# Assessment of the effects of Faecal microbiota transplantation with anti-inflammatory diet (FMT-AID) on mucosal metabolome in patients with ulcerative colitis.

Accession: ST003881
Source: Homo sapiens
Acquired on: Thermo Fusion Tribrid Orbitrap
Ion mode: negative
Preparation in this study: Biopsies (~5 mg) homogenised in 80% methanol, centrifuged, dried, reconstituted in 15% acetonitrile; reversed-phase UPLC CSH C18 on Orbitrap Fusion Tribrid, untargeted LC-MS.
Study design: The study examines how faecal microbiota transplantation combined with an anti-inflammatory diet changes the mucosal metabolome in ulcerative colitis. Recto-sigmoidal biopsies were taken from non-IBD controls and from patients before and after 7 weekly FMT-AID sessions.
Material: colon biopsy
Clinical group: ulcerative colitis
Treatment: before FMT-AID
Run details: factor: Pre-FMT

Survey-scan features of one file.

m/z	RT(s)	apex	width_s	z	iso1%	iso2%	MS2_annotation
115.9206	467	1.9e6	7	-	-	-
616.3322	469	4.8e5	10	1	28	4	C26H46N7O10-
219.0307	472	1.2e6	12	1	5	3
183.0662	474	6.0e5	7	1	9	-	C9H11O4-
724.3267	474	3.2e5	7	2	76	-
144.0454	474	3.0e5	9	-	-	-
173.0819	476	1.6e6	7	1	9	-	Suberic acid, C8H14O4 [M-H]-
165.0192	476	5.8e5	68	1	10	-
116.9284	479	2.6e6	7	-	-	-
202.1085	479	1.4e6	11	1	10	-	C9H16NO4-
116.9282	483	2.7e6	9	-	-	-
815.9226	483	2.7e5	5	2	85	-
91.0035	485	1.7e6	28	-	-	-
112.9855	485	1.6e6	23	-	-	-	C2F3O2-
236.0929	492	5.7e5	12	1	10	-
171.0662	495	8.8e5	19	1	8	-	C8H11O4-
343.1403	495	7.3e5	9	1	16	-	C16H23O8-
261.1346	495	3.7e5	7	-	-	-	C12H21O6-
173.0818	497	2.6e5	9	1	8	-	C8H13O4-
130.9440	506	7.8e5	75	-	-	-
187.0975	509	4.8e6	7	1	10	-	C9H15O4-
91.0036	509	1.5e6	10	-	-	-
209.0795	509	5.6e5	7	-	-	-
115.9207	511	2.8e6	7	1	1	-
116.9283	511	2.7e6	9	-	-	-
145.0869	513	7.7e5	9	1	7	-
115.9207	518	3.0e6	10	-	-	-
116.9283	518	2.9e6	10	-	-	-
112.9855	520	1.7e6	31	-	-	-	C2F3O2-
115.9207	521	2.9e6	7	-	-	-
100.9335	521	9.1e5	7	-	-	-
214.1449	521	3.4e5	7	-	-	-
116.9283	523	2.8e6	24	-	-	-
137.0243	525	3.4e5	35	1	8	-
112.9856	528	1.7e6	7	-	-	-	C2F3O2-
454.2219	528	5.0e5	7	-	-	-
160.8421	533	1.4e6	23	-	-	-
162.8391	533	1.4e6	24	1	2	31
201.1133	533	6.4e5	9	1	9	-	C10H17O4-
225.0617	533	5.2e5	35	1	7	-	C7H13O8-
124.0073	533	4.1e5	28	-	-	-	C2H6NO3S-
197.8080	535	3.0e5	24	-	-	-
170.8708	539	4.5e5	28	-	-	-
180.8996	539	3.2e5	31	-	-	-
126.8810	539	3.1e5	28	-	-	-
172.8679	539	3.0e5	28	-	-	-
228.1607	540	4.7e5	5	-	-	-
513.2306	544	1.7e6	7	1	36	-
159.1026	544	2.6e5	9	-	-	-
251.0928	549	3.6e5	7	-	-	-	C13H15O5-
362.1729	551	5.1e5	5	-	-	-	C18H24N3O5-
215.1290	551	5.0e5	9	-	-	-
221.0821	554	8.6e5	10	1	11	-
253.1449	554	2.8e5	16	-	-	-	C14H21O4-
242.1764	556	8.9e6	7	1	15	-	C13H24NO3-
310.1642	556	6.5e5	5	-	-	-
251.1291	558	5.9e5	7	-	-	-	C14H19O4-
313.1199	558	4.4e5	9	1	15	-
249.1135	558	3.5e5	7	1	13	-
193.0871	559	2.1e6	7	1	12	-
390.2506	559	7.8e5	7	-	-	-
272.1872	559	3.0e5	7	-	-	-
660.1694	561	4.2e6	9	1	42	8
646.1900	561	7.5e5	9	1	37	7
207.1028	561	4.5e5	9	1	12	-
251.0928	561	3.3e5	9	-	-	-
190.9285	563	6.0e5	49	1	3	-
146.9385	563	3.3e5	45	-	-	-
351.2184	565	5.8e5	7	1	20	-	C20H31O5-
309.1711	565	2.7e5	9	-	-	-
229.1447	566	3.4e5	11	1	12	-
173.1183	566	3.3e5	7	-	-	-
420.2517	570	4.3e7	7	1	25	4
374.2456	570	8.2e6	7	1	22	2
410.2228	570	4.1e6	7	1	21	30
130.9441	570	2.9e6	12	-	-	-
437.2413	570	2.7e6	9	1	22	3
506.1975	570	1.7e6	10	1	31	3
513.2205	570	1.4e6	7	-	-	-
785.4762	570	3.9e5	7	1	45	-
508.1805	570	3.7e5	10	1	22	8
115.9207	572	3.0e6	45	-	-	-
375.0532	573	5.9e5	7	-	-	-
329.0475	573	3.6e5	7	-	-	-
293.1765	575	1.7e7	9	1	19	1
309.1714	575	3.0e6	9	1	18	-	C17H25O5-
236.1057	575	1.1e6	5	1	13	-
361.1641	575	9.9e5	7	1	17	-
239.1292	575	7.7e5	9	-	-	-	C13H19O4-
587.3604	575	5.5e5	5	-	-	-
221.1549	575	5.3e5	5	-	-	-
329.1531	575	4.1e5	5	-	-	-
255.0797	575	3.5e5	7	-	-	-
668.4298	575	3.1e5	5	1	38	-	C36H63NO8P-
220.1470	575	3.0e5	5	-	-	-
210.0773	577	2.8e5	7	-	-	-	C10H12NO4-
320.2237	579	4.9e5	7	-	-	-	C19H30NO3-
636.3511	579	3.7e5	12	1	28	7
568.3635	580	7.7e6	16	1	30	6
243.1605	580	9.7e5	7	-	-	-	Brassylic acid, C13H24O4 [M-H]-
